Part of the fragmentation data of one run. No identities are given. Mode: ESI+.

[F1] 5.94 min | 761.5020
83.0850[14]  133.0834[24]  235.0893[14]  249.1203[14]  254.1455[15]  285.0827[14]  307.2631[20]  308.2730[14]  325.3235[79]  326.3214[14]  379.1611[14]  397.1762[15]  459.2653[18]  463.2600[18]  503.3242[15]  523.2144[14]  557.3458[20]  584.8652[14]  647.3894[31]  722.5399[15]  737.4251[14]  757.4676[19]  757.5461[23]  758.5794[18]  758.7995[16]  759.4197[15]  759.4673[16]  761.5012[999]

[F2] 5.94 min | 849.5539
95.0852[13]  115.0324[13]  233.0727[17]  299.2090[18]  313.1092[16]  325.3269[17]  326.3160[14]  339.1742[16]  345.3605[14]  394.1374[15]  408.2780[13]  451.2763[20]  489.2052[14]  551.3078[19]  623.3423[14]  666.3867[17]  668.8865[14]  673.4171[16]  677.3198[13]  735.4505[21]  751.5265[21]  845.5305[30]  845.5966[21]  846.4382[14]  846.5644[23]  847.4930[30]  847.5850[14]  849.5551[999]

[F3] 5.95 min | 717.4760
96.0451[16]  99.1151[16]  101.0600[17]  133.0844[25]  146.0969[16]  161.1076[22]  202.1206[18]  227.2018[17]  266.1623[18]  289.1725[18]  309.2836[21]  320.1915[16]  333.1793[17]  377.2093[17]  391.2130[18]  401.2157[18]  413.2285[16]  421.2282[20]  433.1917[32]  457.2081[17]  467.3271[18]  603.3752[34]  619.4169[17]  689.6875[19]  714.4539[35]  715.4357[42]  715.5183[17]  717.4763[999]

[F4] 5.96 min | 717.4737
79.0504[21]  151.1204[32]  181.1022[25]  301.2115[19]  314.2429[20]  314.7481[18]  319.1945[25]  325.3251[23]  364.2195[18]  373.2195[18]  419.2270[24]  430.2195[22]  449.2576[19]  509.3285[18]  548.8944[20]  637.3591[44]  677.4101[28]  679.4147[20]  683.4296[29]  693.4194[24]  696.4346[25]  701.4188[20]  701.4904[19]  713.5228[19]  714.3860[21]  714.4205[43]  715.4243[70]  717.4756[999]

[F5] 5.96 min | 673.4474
99.0452[50]  155.1454[36]  166.0922[38]  192.1424[44]  217.1382[39]  247.0446[41]  265.1426[44]  293.1728[35]  307.1568[38]  315.6724[35]  333.1774[40]  337.2136[43]  358.2168[36]  369.2513[40]  431.3492[38]  443.1517[44]  447.2596[36]  494.9581[39]  500.2500[39]  559.3408[51]  568.3435[36]  593.3470[40]  635.3998[74]  655.3870[52]  671.0745[44]  671.3897[126]  671.4735[61]  673.4500[999]

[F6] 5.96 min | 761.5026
89.0607[34]  131.0676[26]  138.8993[33]  167.1002[26]  168.0823[34]  171.1011[32]  174.0689[32]  177.1105[51]  183.0618[26]  227.1237[60]  262.1704[26]  307.1918[29]  325.3274[55]  326.3248[36]  379.1595[29]  415.1838[38]  435.3085[26]  463.2547[30]  549.3121[25]  575.3224[34]  653.8756[30]  720.4097[38]  758.4563[36]  759.3951[40]  759.4741[42]  759.5397[29]  759.9598[30]  761.5014[999]

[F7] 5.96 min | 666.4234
89.0620[39]  125.0920[43]  133.0879[127]  144.0718[35]  155.1016[39]  166.0875[48]  177.1115[66]  203.1061[35]  243.1524[72]  257.2423[34]  261.1842[42]  266.2216[43]  301.2730[54]  307.2668[48]  325.1481[37]  382.2439[37]  383.2416[34]  393.1990[36]  449.2628[58]  498.2915[39]  647.3373[41]  655.4169[69]  656.4277[46]  663.3760[66]  663.4075[92]  663.9377[205]  664.4473[137]  666.4148[999]

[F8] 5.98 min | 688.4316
89.0575[50]  133.0849[45]  141.0697[28]  147.0794[31]  175.1090[30]  177.1106[87]  188.0702[26]  199.1154[36]  203.1388[41]  221.1393[29]  222.1349[36]  243.1511[86]  261.7089[26]  265.1615[72]  301.2832[29]  325.3198[63]  350.2023[31]  371.2204[37]  569.6989[36]  649.3879[30]  667.4222[29]  677.9315[34]  685.4099[51]  685.4797[29]  685.9066[28]  685.9539[200]  686.4556[133]  688.4291[999]

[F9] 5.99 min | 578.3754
80.0547[119]  83.0818[192]  89.0602[144]  117.0902[141]  124.0856[119]  133.0867[999]  134.0895[186]  149.1049[183]  155.1030[311]  159.1118[138]  177.1146[269]  188.0998[144]  199.1265[253]  210.1187[247]  232.1282[154]  235.1415[138]  243.1514[224]  265.1570[221]  338.2389[154]  343.1854[122]  464.2213[115]  484.2732[144]  567.3733[157]  567.3937[211]  567.8857[362]  575.3494[420]  575.8801[368]  576.3799[496]

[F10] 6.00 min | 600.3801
85.1017[38]  87.0446[31]  89.0610[103]  109.1006[18]  113.1307[23]  117.0923[36]  125.0977[21]  133.0843[71]  155.0983[75]  166.0886[21]  177.1107[107]  210.1185[23]  221.1436[26]  223.0844[18]  243.1520[21]  265.1758[17]  294.2078[23]  309.1893[32]  397.2410[30]  417.3351[17]  443.2959[17]  589.3822[17]  589.8896[45]  597.3682[87]  597.8968[118]  598.4083[55]  598.6967[44]  600.3779[999]

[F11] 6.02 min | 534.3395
85.1017[39]  89.0577[110]  102.0689[23]  133.0856[133]  146.0947[25]  155.0971[76]  177.1122[105]  188.0989[25]  199.0945[17]  199.1263[64]  210.1153[75]  221.1379[71]  243.1533[19]  245.0622[18]  245.1378[26]  257.2480[21]  265.1649[22]  298.1662[19]  316.7249[22]  353.2151[24]  378.3462[37]  439.7492[19]  523.8483[33]  531.3331[92]  531.8221[37]  532.3299[45]  532.3674[35]  534.3381[999]

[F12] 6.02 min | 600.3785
86.1038[35]  89.0611[66]  115.0733[29]  124.0835[58]  131.0731[35]  133.0854[267]  134.0891[32]  155.1016[32]  166.0922[81]  175.0965[28]  177.1124[72]  188.0956[32]  221.1423[36]  222.1375[30]  227.1953[38]  228.1992[45]  232.1243[32]  272.1976[32]  287.1742[25]  333.1907[39]  349.2271[23]  589.3858[67]  589.8918[70]  597.3682[140]  597.9060[149]  598.3998[146]  598.6984[34]  600.3774[999]

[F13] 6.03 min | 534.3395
85.1001[29]  86.1041[20]  89.0596[79]  102.0677[17]  133.0874[98]  157.0816[20]  177.1119[70]  199.1237[23]  208.0498[20]  221.1456[23]  227.1070[17]  227.2032[42]  232.1330[23]  243.0954[19]  243.1492[27]  255.2310[17]  276.1494[24]  378.3527[46]  417.2325[19]  439.2538[24]  480.2618[17]  515.3467[22]  523.3423[29]  531.3363[41]  531.3660[27]  531.8614[88]  532.3590[47]  534.3365[999]

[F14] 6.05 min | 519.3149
87.0393[25]  89.0601[118]  113.1312[34]  133.0882[74]  144.0773[41]  146.0933[39]  155.1023[39]  171.1061[31]  177.1112[76]  199.1229[33]  210.1139[52]  218.0988[48]  227.1301[60]  227.2003[431]  228.2020[56]  276.1606[28]  301.2006[26]  311.2650[25]  333.1872[44]  360.3881[27]  481.3572[54]  501.2939[28]  502.3376[29]  508.8241[28]  516.2985[101]  516.8083[79]  517.3366[182]  519.3146[999]

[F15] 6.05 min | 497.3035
85.0990[47]  89.0598[98]  124.0776[24]  131.0797[30]  133.0869[83]  157.0995[23]  175.0816[16]  177.1102[25]  184.0708[35]  188.1020[48]  199.1209[18]  221.1337[39]  227.2025[343]  228.2012[82]  235.7854[17]  282.2805[164]  323.1959[18]  335.7839[17]  343.3321[59]  455.3940[31]  482.3790[22]  486.8163[21]  494.2847[103]  494.3368[20]  494.7990[69]  495.3024[35]  495.3499[22]  497.3006[999]

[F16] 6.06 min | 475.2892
89.0589[84]  102.0666[31]  133.0836[71]  155.1015[17]  177.1113[56]  183.1702[17]  190.0153[14]  201.1610[15]  210.1143[19]  221.1364[18]  227.2010[395]  228.2026[28]  233.0702[20]  285.1497[15]  306.1548[19]  323.2196[15]  390.7508[15]  402.2066[16]  430.3910[16]  437.3277[18]  449.1783[15]  449.3164[24]  472.2815[78]  472.3443[15]  472.7893[43]  473.2814[69]  473.3517[113]  475.2868[999]

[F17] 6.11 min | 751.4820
89.0585[9]  144.0949[11]  155.0970[6]  162.0772[6]  165.1295[8]  171.0923[6]  210.1118[7]  227.2079[10]  228.2026[13]  245.0710[6]  327.1960[7]  354.3362[6]  377.1657[9]  398.1594[7]  410.3239[10]  421.1965[7]  423.2152[7]  456.3057[9]  507.2800[8]  523.2759[10]  542.3176[6]  652.4071[7]  711.4901[6]  748.4617[6]  748.5317[10]  749.4152[14]  749.5050[77]  751.4839[999]

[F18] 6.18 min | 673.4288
85.1027[29]  89.0608[21]  113.1301[17]  127.1479[25]  133.0863[57]  145.0147[15]  155.0993[22]  166.0854[22]  177.1102[77]  199.1244[52]  221.1399[36]  243.1570[38]  265.1637[40]  289.1784[17]  291.1866[18]  309.1941[39]  315.2887[17]  353.2101[17]  356.2718[15]  582.3802[16]  662.4294[37]  662.9427[31]  663.9401[17]  670.4197[41]  670.9487[131]  671.4515[188]  671.4981[38]  673.4252[999]

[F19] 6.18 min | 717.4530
89.0609[76]  99.1198[18]  100.1213[18]  102.0724[15]  117.0934[19]  122.0640[15]  133.0852[110]  141.0564[17]  144.0763[22]  155.0985[18]  177.1093[42]  199.1214[15]  221.1365[52]  254.1494[18]  255.1592[15]  265.1643[22]  269.2046[18]  283.1584[15]  287.1697[17]  301.7345[15]  409.2897[19]  441.2907[15]  706.4654[33]  706.9585[16]  714.4514[41]  714.9745[204]  715.4777[137]  717.4510[999]

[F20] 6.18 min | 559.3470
89.0602[426]  124.0804[208]  125.0952[166]  133.0873[990]  155.0943[211]  166.0873[214]  171.1025[495]  172.1046[187]  177.1110[410]  188.1042[284]  210.1147[223]  221.1340[211]  227.1272[848]  228.1310[199]  245.1373[365]  301.2216[166]  371.2444[999]  372.2389[217]  397.2208[625]  398.2235[217]  415.2336[960]  416.2312[335]  541.3372[570]  542.3366[344]  556.3453[338]  556.8489[232]  557.3346[718]  557.6771[290]

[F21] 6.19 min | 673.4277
89.0597[95]  113.1306[27]  124.0827[13]  133.0850[139]  175.0982[15]  177.1121[96]  199.1262[21]  221.1374[50]  232.1279[18]  243.1468[30]  265.1648[15]  276.1474[11]  279.2045[14]  287.1780[12]  309.1859[13]  311.1999[12]  315.3008[18]  362.2179[12]  375.2086[15]  582.3510[15]  662.4421[57]  662.9361[35]  663.4452[12]  670.4185[28]  670.9507[198]  671.3425[15]  671.4492[165]  673.4241[999]

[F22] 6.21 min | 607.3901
80.0554[20]  87.0452[11]  89.0602[105]  99.1178[16]  111.0714[10]  122.0644[19]  127.1460[13]  133.0847[75]  135.1020[17]  155.0974[16]  166.0909[12]  177.1098[41]  199.1243[29]  210.1147[18]  221.1353[72]  243.1534[20]  265.1727[14]  301.2153[15]  505.2928[15]  506.2886[11]  589.4073[16]  596.3871[16]  596.8878[24]  604.3746[60]  604.8345[12]  604.9005[84]  605.4171[229]  607.3834[999]

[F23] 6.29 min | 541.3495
85.1023[40]  89.0599[84]  99.1175[13]  117.0922[11]  133.0851[97]  146.0936[17]  155.0987[31]  166.0919[11]  177.1122[76]  188.1004[12]  199.1253[34]  210.1138[32]  221.1391[52]  227.2348[11]  243.1503[19]  265.1651[20]  276.1558[14]  301.2206[13]  439.2559[27]  450.2734[12]  458.3593[16]  530.3536[40]  530.8585[32]  531.3574[11]  538.3386[67]  538.8373[58]  539.3435[38]  541.3463[999]

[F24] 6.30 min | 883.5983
133.0866[5]  271.1731[6]  393.3083[10]  509.2395[9]  862.5969[6]  879.6346[16]  880.5515[9]  880.6323[14]  881.5739[24]  883.5975[999]

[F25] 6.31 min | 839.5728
89.0594[8]  835.6105[19]  836.5638[9]  836.6230[18]  837.5369[23]  839.5692[999]

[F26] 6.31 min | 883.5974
89.0578[8]  133.0873[6]  176.0697[5]  369.2153[6]  477.2308[5]  879.5569[6]  879.6456[23]  880.6079[7]  880.6540[10]  881.4788[10]  881.5261[12]  881.5729[29]  881.6501[10]  883.5974[999]

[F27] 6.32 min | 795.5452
89.0596[7]  791.5923[24]  792.5934[20]  793.5147[26]  795.5449[999]

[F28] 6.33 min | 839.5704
89.0593[9]  177.1065[5]  184.0713[7]  259.1553[7]  491.3296[5]  835.6287[21]  836.4474[5]  836.5411[9]  836.6217[19]  837.5238[15]  837.5574[19]  839.5694[999]

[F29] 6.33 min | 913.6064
909.6523[36]  910.6594[11]  910.7323[5]  911.4988[10]  913.6064[999]

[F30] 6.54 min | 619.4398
540.0059[11]  619.4393[999]

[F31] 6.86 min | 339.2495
79.0559[30]  83.0853[36]  128.0571[39]  135.1196[32]  139.1130[51]  160.9978[53]  162.9874[68]  163.1094[39]  185.0865[47]  199.0618[36]  199.1482[43]  245.0460[38]  273.1825[51]  282.2759[85]  283.2623[56]  306.2933[41]  319.2633[39]  324.2896[143]  328.6542[32]  329.1230[34]  337.1043[75]  337.1587[32]  337.2713[38]  339.2486[999]

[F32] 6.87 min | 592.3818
89.0607[31]  123.0814[38]  133.0888[38]  166.0971[29]  177.0704[28]  177.1168[32]  189.0969[24]  282.2802[20]  295.2001[26]  311.2645[36]  328.7578[22]  352.2692[22]  374.2621[26]  377.2122[26]  381.3358[21]  411.3581[27]  483.2773[29]  517.3598[21]  540.7498[24]  581.3812[36]  581.8949[22]  582.3863[40]  589.4236[515]  589.4965[22]  589.8933[59]  590.4019[231]  592.3799[999]

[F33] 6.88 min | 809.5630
122.0601[12]  129.0788[14]  131.0774[11]  132.0975[13]  161.0980[13]  167.0625[10]  171.0998[11]  189.0855[12]  232.1331[11]  265.1664[13]  355.2733[13]  391.2934[15]  438.3547[33]  453.2516[18]  467.3225[11]  476.3057[14]  511.2417[12]  603.4462[11]  757.4296[11]  766.4467[15]  789.5381[11]  802.4694[16]  805.5292[86]  806.5317[77]  806.6188[15]  807.2607[15]  807.4467[61]  809.5618[999]

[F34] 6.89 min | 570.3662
89.0578[33]  109.1008[14]  133.0857[43]  168.0996[15]  173.1290[21]  177.1150[16]  199.1255[14]  207.0530[14]  211.1392[18]  232.1284[15]  254.1450[21]  256.1576[14]  286.2063[25]  371.2287[14]  383.2710[15]  386.3190[24]  411.3641[21]  461.2727[29]  536.4360[15]  537.3638[29]  559.3979[15]  559.8773[42]  567.3416[27]  567.8884[42]  568.3599[50]  568.3993[49]  568.4307[40]  570.3683[999]

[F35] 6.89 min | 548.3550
89.0607[53]  102.0705[22]  133.0832[37]  133.1028[16]  149.1370[11]  166.0881[19]  177.1116[35]  189.0439[11]  199.1283[15]  218.0788[11]  221.1421[13]  254.1384[33]  265.1633[15]  276.1509[13]  289.1523[12]  330.2381[17]  330.3034[16]  370.1847[11]  377.2049[15]  393.3360[16]  393.3699[12]  537.3581[17]  537.8652[41]  545.3981[164]  545.8511[29]  546.3971[101]  546.8317[14]  548.3539[999]

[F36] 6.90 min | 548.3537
89.0582[55]  111.1087[13]  133.0841[37]  144.0755[19]  166.0897[24]  177.1119[14]  188.1010[20]  232.1384[39]  254.1443[13]  320.1820[13]  327.3410[13]  329.3010[14]  342.2068[14]  352.2498[20]  358.2049[13]  421.2437[15]  439.2545[26]  448.2593[16]  500.3344[14]  537.2149[15]  537.3600[41]  537.8646[42]  538.3660[16]  545.3995[231]  545.8443[32]  546.3946[146]  546.8325[24]  548.3529[999]

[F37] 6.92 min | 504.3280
80.0590[14]  85.1034[17]  89.0592[74]  97.1017[11]  102.0674[24]  133.0846[85]  166.0900[34]  177.1104[79]  188.1030[27]  199.1246[14]  207.0511[21]  210.1165[32]  221.1366[12]  232.1293[25]  254.1428[20]  333.1868[14]  347.2084[11]  377.2174[14]  378.2111[11]  395.2218[41]  396.2296[11]  406.2489[13]  493.3339[34]  501.3248[46]  501.3779[122]  501.8272[26]  502.3822[63]  504.3280[999]

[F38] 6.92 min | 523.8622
89.0605[836]  133.0863[941]  135.1079[275]  141.1629[263]  144.0795[456]  155.1007[391]  166.0885[403]  177.1141[427]  188.1117[467]  203.1165[240]  208.1321[310]  210.1166[333]  221.1364[286]  232.1289[806]  242.1964[240]  254.1424[351]  267.1620[286]  320.1801[345]  329.3000[315]  371.3661[269]  395.2253[245]  417.2400[497]  417.7432[339]  441.3515[251]  457.3061[251]  515.3474[999]  515.8616[245]  521.3448[602]

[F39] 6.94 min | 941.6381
920.6761[6]  937.6114[25]  937.6897[31]  938.5388[6]  938.6097[22]  938.6843[13]  939.5741[7]  941.6383[999]

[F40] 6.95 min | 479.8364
85.1000[165]  89.0604[999]  127.1480[91]  133.0847[339]  144.0754[243]  153.0884[123]  155.0990[210]  166.0908[417]  177.1141[297]  188.1028[450]  197.2303[132]  210.1153[219]  221.1378[103]  254.1504[178]  265.1717[100]  276.1516[158]  333.1888[98]  373.1561[114]  373.2121[413]  373.7182[350]  396.3587[111]  432.6728[91]  471.3218[611]  472.3220[109]  477.3153[154]

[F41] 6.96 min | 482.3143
89.0584[61]  97.0993[12]  133.0851[28]  144.0767[9]  155.0997[30]  163.1078[9]  166.1156[12]  177.1152[27]  188.1028[11]  197.2297[13]  210.1134[34]  232.1277[27]  254.1607[10]  276.1530[14]  308.7415[10]  373.2159[39]  384.2369[10]  399.3286[9]  449.7983[16]  462.2264[9]  465.3781[9]  467.3490[15]  471.3190[45]  479.3040[46]  479.8174[17]  480.3283[22]  480.3798[16]  482.3155[999]

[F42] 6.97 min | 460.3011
85.1038[10]  89.0607[19]  121.0996[9]  177.1152[34]  198.0506[12]  199.1300[10]  210.1211[13]  221.1363[13]  232.1294[10]  234.1544[10]  243.1896[11]  257.1390[10]  276.1517[12]  286.2161[11]  333.1926[11]  351.2005[26]  377.2163[13]  415.3510[15]  422.3310[10]  425.4024[11]  440.3524[12]  449.3031[9]  457.3114[127]  457.3552[55]  457.7965[39]  458.3118[62]  458.3475[47]  460.3009[999]

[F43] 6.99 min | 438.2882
80.0547[9]  85.0999[22]  89.0590[42]  133.0862[26]  137.1281[12]  155.0966[13]  157.0955[27]  158.1024[9]  164.1036[8]  167.1090[12]  177.1100[19]  188.1026[12]  200.1034[13]  203.1898[11]  207.0505[10]  221.1437[9]  234.1937[10]  351.3038[20]  422.3596[14]  433.3109[9]  435.2763[31]  435.3625[19]  435.4430[11]  435.7742[25]  436.2899[9]  436.3359[12]  436.7868[21]  438.2879[999]

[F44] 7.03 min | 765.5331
763.4337[7]  765.5334[999]

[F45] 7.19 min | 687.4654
89.0584[7]  141.1636[7]  147.1284[6]  160.9965[5]  202.1293[5]  325.2708[10]  369.3014[5]  370.3106[5]  374.2318[6]  405.2148[16]  511.3139[5]  666.4661[9]  687.4667[999]

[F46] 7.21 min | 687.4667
232.1270[8]  324.2911[5]  325.2693[55]  326.2760[15]  366.2556[5]  369.3015[6]  370.3027[5]  405.2112[7]  427.2335[6]  629.3239[5]  647.3793[6]  648.0408[6]  661.4124[6]  663.7101[5]  684.8977[6]  685.3826[8]  685.5003[6]  687.4665[999]

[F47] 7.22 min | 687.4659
144.0773[6]  157.1015[5]  223.1341[6]  239.1342[5]  299.2601[6]  301.2229[6]  306.1686[5]  317.1450[6]  325.2700[50]  326.2762[17]  339.8961[6]  369.7025[7]  374.7327[5]  390.3359[6]  405.2042[10]  405.3263[8]  410.3046[5]  485.7514[6]  510.3773[6]  617.3893[8]  630.3544[6]  638.4863[5]  684.4326[6]  684.7577[7]  684.9805[6]  685.4483[7]  685.5163[7]  687.4662[999]

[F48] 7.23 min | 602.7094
85.1027[29]  89.0583[37]  97.1010[25]  124.0793[19]  133.0842[68]  144.0772[35]  166.0892[49]  177.1113[42]  188.1057[30]  210.1142[40]  221.1416[22]  232.1289[33]  279.8191[21]  300.2330[23]  595.3879[30]  595.7107[29]  599.4134[955]  600.4163[573]  600.7015[28]  601.0488[105]  602.7065[999]

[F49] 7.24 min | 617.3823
89.0577[65]  133.0842[70]  144.0744[52]  166.0924[59]  212.9173[73]  225.9314[49]  229.9223[57]  245.9366[54]  247.9321[56]  267.9401[68]  269.9375[72]  274.9337[57]  287.9476[53]  289.9445[86]  291.9397[57]  309.2762[50]  331.9552[96]  351.9579[79]  393.9664[111]  413.9744[50]  455.9855[75]  475.9922[110]  477.9870[131]  540.0073[229]  558.0164[102]  615.4067[999]  615.7245[69]  617.3832[943]

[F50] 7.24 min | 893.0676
89.0601[21]  131.0675[13]  133.0841[15]  144.0777[17]  184.0747[18]  221.1369[13]  234.1561[15]  283.2617[79]  284.2694[26]  300.2349[11]  319.2228[11]  344.2599[12]  377.2166[20]  446.3273[11]  506.3516[11]  507.4734[12]  617.7370[12]  780.9594[17]  866.9527[12]  881.5681[15]  882.0840[12]  889.5664[56]  890.0894[134]  890.5886[159]  890.6414[56]  891.0920[92]  891.5349[23]  893.0675[999]

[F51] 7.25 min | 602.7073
133.0858[40]  144.0757[22]  177.1103[32]  188.1005[25]  221.1376[41]  232.1303[27]  254.1459[23]  265.1423[23]  279.8169[18]  309.1718[24]  309.2778[20]  322.2433[31]  333.1863[21]  344.2589[22]  520.9554[20]  588.3618[20]  595.7272[33]  599.4116[911]  600.4173[534]  600.7133[35]  601.0526[91]  602.7087[999]
